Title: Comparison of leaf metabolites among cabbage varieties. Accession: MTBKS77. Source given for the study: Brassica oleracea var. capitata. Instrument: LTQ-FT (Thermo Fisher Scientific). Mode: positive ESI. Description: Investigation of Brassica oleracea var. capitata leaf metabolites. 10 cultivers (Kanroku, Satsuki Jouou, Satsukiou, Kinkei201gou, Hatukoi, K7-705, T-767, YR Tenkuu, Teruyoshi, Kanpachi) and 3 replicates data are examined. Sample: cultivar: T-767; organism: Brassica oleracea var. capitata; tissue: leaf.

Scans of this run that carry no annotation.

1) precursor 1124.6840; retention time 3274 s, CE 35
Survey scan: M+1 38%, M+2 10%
1066.616 : 100
1065.664 : 83
1106.635 : 24
1105.683 : 18
995.607 : 6
994.583 : 6
1096.721 : 4
1038.590 : 4
1095.716 : 3

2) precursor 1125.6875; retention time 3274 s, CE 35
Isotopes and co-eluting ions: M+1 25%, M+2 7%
1066.805 : 100
1067.644 : 94
1107.641 : 30
1106.573 : 21
1066.042 : 16
995.550 : 7
996.595 : 7
1039.688 : 5
1096.654 : 3
1097.638 : 3

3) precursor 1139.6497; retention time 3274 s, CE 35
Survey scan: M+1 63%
1081.592 : 100
1121.629 : 38
1010.708 : 4
1053.602 : 3

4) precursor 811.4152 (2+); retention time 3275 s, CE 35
736.971 : 100
680.177 : 48
736.346 : 30
1165.512 : 18
788.273 : 17
681.004 : 14
722.732 : 13
666.102 : 13
1164.472 : 12
793.748 : 9
788.966 : 8
1066.529 : 7
737.920 : 7
1222.535 : 7
1166.606 : 7
1065.614 : 6
801.892 : 6
723.469 : 5
1221.585 : 5
728.407 : 4
667.072 : 4
995.430 : 3
456.223 : 3

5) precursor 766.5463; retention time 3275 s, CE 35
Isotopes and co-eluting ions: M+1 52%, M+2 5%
587.539 : 100
731.185 : 19
541.403 : 18
636.768 : 16
569.601 : 16
656.291 : 16
586.873 : 14
709.800 : 12
654.364 : 10
749.174 : 10
585.789 : 7
431.440 : 7
610.378 : 7
722.538 : 6
444.378 : 6
475.326 : 6
649.339 : 5
570.301 : 5
630.636 : 5
261.210 : 5
592.655 : 5
637.530 : 5
747.524 : 5
427.262 : 4
729.686 : 4
740.593 : 4
433.135 : 4
371.094 : 4
706.656 : 3
559.342 : 3
721.721 : 3
539.130 : 3
609.472 : 3
517.583 : 3
627.549 : 3
699.278 : 3

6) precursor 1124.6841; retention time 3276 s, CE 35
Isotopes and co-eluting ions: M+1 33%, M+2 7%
1066.630 : 100
1065.698 : 90
1106.657 : 25
1105.680 : 22
994.612 : 7
995.563 : 7
1096.626 : 4
1038.727 : 3
1037.707 : 3

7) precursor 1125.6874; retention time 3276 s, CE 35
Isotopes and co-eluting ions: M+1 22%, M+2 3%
1066.607 : 100
1067.632 : 77
1106.628 : 23
1107.677 : 22
995.616 : 8
996.591 : 5
1038.617 : 4
1096.646 : 3
1097.642 : 3

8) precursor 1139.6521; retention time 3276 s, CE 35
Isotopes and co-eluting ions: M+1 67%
1081.606 : 100
1121.589 : 39
1080.890 : 9
1010.548 : 5

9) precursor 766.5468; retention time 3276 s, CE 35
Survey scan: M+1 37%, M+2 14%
587.637 : 100
656.367 : 30
587.009 : 20
748.531 : 20
541.440 : 15
731.378 : 13
749.327 : 12
540.751 : 9
434.390 : 9
626.612 : 9
435.964 : 8
227.118 : 8
569.198 : 7
335.148 : 6
739.654 : 6
341.136 : 6
740.259 : 5
638.150 : 5
512.594 : 5
469.211 : 5
669.546 : 5
757.816 : 4
747.567 : 4
307.090 : 4
609.536 : 4
471.311 : 4
489.496 : 4
713.499 : 4
543.366 : 4
419.381 : 4
694.390 : 4
443.178 : 3
680.873 : 3
681.543 : 3
683.463 : 3
594.946 : 3

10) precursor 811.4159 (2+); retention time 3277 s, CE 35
736.722 : 100
680.109 : 41
737.554 : 21
788.246 : 14
1165.563 : 14
680.961 : 13
1164.482 : 12
666.588 : 12
722.678 : 10
793.254 : 6
789.037 : 6
1222.569 : 6
1065.515 : 6
1221.614 : 6
665.827 : 5
1066.527 : 5
728.054 : 5
793.992 : 4
1166.579 : 4
723.547 : 4
994.391 : 3

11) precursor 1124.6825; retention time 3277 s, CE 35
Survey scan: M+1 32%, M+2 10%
1065.687 : 100
1066.655 : 100
1106.655 : 26
1105.675 : 24
994.542 : 8
995.588 : 7
1037.714 : 4
1096.718 : 4
1095.672 : 4
1038.772 : 4

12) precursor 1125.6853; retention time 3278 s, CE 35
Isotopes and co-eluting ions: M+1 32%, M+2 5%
1067.687 : 100
1066.864 : 63
1107.661 : 30
1066.126 : 15
1106.620 : 12
996.610 : 6
1097.755 : 5
995.616 : 5
1039.683 : 3

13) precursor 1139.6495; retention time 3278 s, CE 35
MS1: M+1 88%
1081.612 : 100
1121.540 : 42
1080.946 : 7
1010.667 : 5
1053.581 : 4
1111.522 : 3

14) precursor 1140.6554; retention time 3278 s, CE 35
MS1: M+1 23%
1081.618 : 100
1082.639 : 90
1121.661 : 38
1122.650 : 34
1010.627 : 5
1111.692 : 4
1011.589 : 3

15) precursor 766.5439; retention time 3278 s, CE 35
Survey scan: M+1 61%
587.452 : 100
569.415 : 19
748.616 : 16
656.383 : 11
541.481 : 10
654.631 : 9
749.414 : 8
681.566 : 8
463.404 : 7
731.390 : 7
335.368 : 7
514.891 : 7
629.217 : 5
640.188 : 5
253.265 : 5
649.153 : 5
333.137 : 5
723.478 : 4
495.496 : 4
739.628 : 4
682.312 : 4
627.858 : 3
713.396 : 3
327.079 : 3
513.330 : 3

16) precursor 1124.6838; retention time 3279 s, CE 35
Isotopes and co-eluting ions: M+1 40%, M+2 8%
1066.658 : 100
1065.652 : 74
1106.652 : 29
1105.655 : 16
995.680 : 8
994.612 : 6
1038.724 : 5
1096.590 : 3

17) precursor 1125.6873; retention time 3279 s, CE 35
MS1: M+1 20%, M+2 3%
1067.617 : 100
1066.587 : 76
1107.661 : 27
1106.642 : 17
996.580 : 6
995.598 : 5
1097.742 : 4
1039.678 : 4

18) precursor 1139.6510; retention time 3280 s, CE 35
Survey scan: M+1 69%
1081.649 : 100
1121.564 : 41
1080.970 : 11
1010.612 : 4
1111.559 : 3
1053.531 : 3

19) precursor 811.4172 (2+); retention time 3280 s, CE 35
736.643 : 100
680.154 : 51
788.158 : 16
737.380 : 16
680.987 : 14
1165.540 : 14
1164.543 : 11
666.565 : 10
723.181 : 8
793.623 : 8
1222.533 : 7
801.762 : 7
722.342 : 6
1065.508 : 6
728.064 : 5
665.864 : 5
789.006 : 5
1166.515 : 5
1221.514 : 5
1066.516 : 5
994.504 : 4
738.017 : 4
792.772 : 3

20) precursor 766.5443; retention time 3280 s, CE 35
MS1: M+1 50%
587.339 : 100
656.483 : 55
569.450 : 38
637.258 : 34
649.126 : 34
739.642 : 25
731.219 : 25
664.133 : 24
601.467 : 21
681.353 : 20
749.304 : 20
540.819 : 19
748.560 : 16
610.482 : 15
638.816 : 14
435.356 : 12
541.558 : 12
631.081 : 12
495.344 : 11
477.330 : 11
629.842 : 10
482.441 : 9
712.981 : 8
227.210 : 8
371.446 : 8
445.356 : 8
370.044 : 7
557.437 : 7
719.661 : 7
657.872 : 7
626.480 : 7
722.693 : 7
699.577 : 7
397.905 : 7
305.347 : 7
449.006 : 6

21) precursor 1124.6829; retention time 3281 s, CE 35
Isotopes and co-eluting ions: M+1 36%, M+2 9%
1066.636 : 100
1065.651 : 99
1106.710 : 24
1105.718 : 22
994.536 : 8
995.571 : 7
1096.681 : 5
1037.654 : 4

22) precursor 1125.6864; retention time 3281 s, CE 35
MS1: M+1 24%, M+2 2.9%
1067.613 : 100
1066.678 : 86
1107.615 : 26
1106.628 : 24
1066.063 : 22
995.692 : 7
996.728 : 7
1097.577 : 4
1096.583 : 4
1039.616 : 4
1038.641 : 4

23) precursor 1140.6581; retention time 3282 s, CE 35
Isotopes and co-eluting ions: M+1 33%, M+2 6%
1082.616 : 100
1081.562 : 44
1122.599 : 40
1121.670 : 18
1010.490 : 3
1112.725 : 3

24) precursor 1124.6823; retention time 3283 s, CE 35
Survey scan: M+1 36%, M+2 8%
1066.586 : 100
1065.622 : 66
1106.637 : 28
1105.627 : 15
995.653 : 8
994.586 : 5
1096.700 : 4
1038.719 : 3

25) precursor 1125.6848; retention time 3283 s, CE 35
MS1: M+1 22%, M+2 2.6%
1067.651 : 100
1066.680 : 92
1107.672 : 26
1106.631 : 23
1065.952 : 13
995.602 : 9
996.594 : 7
1096.687 : 4
1039.649 : 4
1097.651 : 4

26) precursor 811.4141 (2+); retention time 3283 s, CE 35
736.648 : 100
680.476 : 43
679.766 : 23
737.453 : 22
788.520 : 16
722.672 : 16
1165.598 : 11
1164.524 : 11
666.087 : 11
787.865 : 7
794.056 : 7
1065.562 : 6
1222.572 : 6
801.818 : 6
793.224 : 5
1221.507 : 5
1066.558 : 5
994.445 : 4
727.770 : 4
1166.548 : 4
728.531 : 3
995.413 : 3

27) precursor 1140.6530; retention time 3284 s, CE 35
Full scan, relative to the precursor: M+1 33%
1082.646 : 100
1081.611 : 72
1122.577 : 41
1121.642 : 30
1011.650 : 4
1054.714 : 3
1010.708 : 3

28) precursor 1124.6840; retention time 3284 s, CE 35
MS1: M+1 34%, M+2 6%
1066.608 : 100
1065.618 : 96
1106.635 : 26
1105.679 : 24
994.614 : 8
995.581 : 7
1037.646 : 4
1095.600 : 4
1096.697 : 4
1038.729 : 4

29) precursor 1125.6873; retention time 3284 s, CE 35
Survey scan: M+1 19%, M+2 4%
1066.616 : 100
1067.639 : 61
1106.630 : 22
1107.654 : 16
995.628 : 6
996.592 : 4
1096.646 : 3
1038.671 : 3

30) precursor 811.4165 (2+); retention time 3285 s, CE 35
736.710 : 100
680.098 : 43
737.527 : 19
788.268 : 17
1164.447 : 15
1165.477 : 13
680.942 : 13
666.104 : 13
722.730 : 12
793.195 : 7
1066.528 : 6
1065.509 : 6
1222.571 : 6
794.016 : 5
1221.550 : 5
723.515 : 5
801.796 : 5
1166.460 : 4
789.087 : 4
728.079 : 4
994.431 : 3
666.929 : 3
